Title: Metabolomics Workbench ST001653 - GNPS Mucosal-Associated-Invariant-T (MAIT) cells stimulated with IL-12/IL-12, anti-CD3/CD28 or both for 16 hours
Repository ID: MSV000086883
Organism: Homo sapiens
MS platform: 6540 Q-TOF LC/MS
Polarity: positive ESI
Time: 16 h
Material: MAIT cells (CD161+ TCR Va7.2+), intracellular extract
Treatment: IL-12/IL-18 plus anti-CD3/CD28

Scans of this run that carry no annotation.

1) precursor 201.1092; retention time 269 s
62.0615 1000; 74.9304 89; 84.9592 954; 85.0627 325; 85.0843 67; 85.1047 125;
95.0191 60; 102.0117 611; 102.0900 690; 107.0836 171; 115.9805 117; 166.9755 320;
172.8611 253; 172.9025 33; 191.8589 205; 201.1089 492

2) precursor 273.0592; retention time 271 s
71.0485 553; 72.0795 257; 84.9601 484; 85.0030 35; 118.0842 253; 135.0171 62;
138.1680 57; 159.0256 183; 160.0295 1000; 160.0760 57; 160.9931 58; 187.1611 132;
196.8736 157; 199.1738 52; 216.8952 79; 223.1385 52; 254.8429 167; 273.0583 315

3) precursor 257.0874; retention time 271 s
84.0441 924; 84.0863 59; 84.9586 919; 84.9974 48; 137.0779 271; 140.9081 1000;
178.9481 489; 198.9296 276; 199.0798 66; 215.0488 256

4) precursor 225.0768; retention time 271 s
70.0639 633; 70.0930 54; 84.9592 1000; 85.0089 45; 94.0620 278; 112.9762 291;
113.1209 135; 124.9005 669; 124.9433 60; 145.9102 897; 145.9631 101; 156.8884 999;
156.9300 95; 166.9976 344; 169.0965 322; 184.8745 270; 219.1394 102

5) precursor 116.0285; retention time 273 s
60.9864 846; 67.9878 184; 70.0645 771; 72.0795 473; 72.9158 59; 72.9366 1000;
74.9274 120; 75.0638 112; 76.9260 344; 76.9956 241

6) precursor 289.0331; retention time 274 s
76.9260 1000; 76.9643 91; 93.0682 622; 93.0879 119; 136.9314 141; 152.0529 417;
152.0781 95; 232.9043 688; 232.9848 126; 255.2076 485

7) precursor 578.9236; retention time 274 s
136.0635 681; 164.0558 443; 164.0876 48; 194.8151 31; 218.9386 76; 246.1432 403;
312.0494 249; 338.7523 92; 352.1510 31; 354.9335 394; 369.8672 162; 407.8506 43;
420.7620 83; 430.8223 62; 446.1328 58; 456.1151 118; 465.3419 137; 483.9620 451;
495.7728 234; 510.2072 101; 543.0693 548; 543.9053 284; 560.9050 1000

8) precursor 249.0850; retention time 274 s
61.0469 45; 68.8985 71; 71.0485 1000; 71.0938 65; 86.0970 229; 86.1181 36;
110.1283 72; 115.0514 289; 115.0735 62; 116.8719 442; 119.0543 126; 134.0309 314;
137.0453 727; 137.8983 55; 158.8674 275; 163.8399 244; 191.9071 58; 200.9236 486;
212.9444 503; 212.9874 62; 213.0040 32; 216.9407 73

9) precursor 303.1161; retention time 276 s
124.0372 508; 129.0512 1000; 130.0473 44; 135.9254 63; 136.9286 138; 136.9430 58;
137.0340 50; 148.0583 125; 150.0772 33; 157.0487 184; 162.0912 460; 162.1286 37;
202.1063 467; 210.8647 38; 215.0554 45; 215.0769 71; 223.1014 30; 233.8769 151;
233.9035 49; 241.0773 275; 263.8354 243; 266.8805 256; 268.7923 68; 269.8845 125;
269.9091 38; 285.1053 194; 300.9449 39; 303.1164 162

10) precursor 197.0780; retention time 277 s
72.9349 208; 80.9466 1000; 80.9836 107; 81.0493 140; 96.9589 336; 102.8491 58;
124.9404 94; 126.0896 33; 138.9623 259; 168.9733 98; 180.9192 693

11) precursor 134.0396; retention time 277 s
60.9859 90; 64.9498 793; 64.9899 44; 75.0018 866; 75.0244 55; 86.0175 321;
86.0452 31; 88.0142 496; 89.0916 39; 92.9012 1000; 92.9345 64; 102.0115 371;
121.1084 31

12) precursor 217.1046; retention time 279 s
113.9092 680; 117.1105 667; 180.9183 1000; 192.8190 144; 217.1026 694
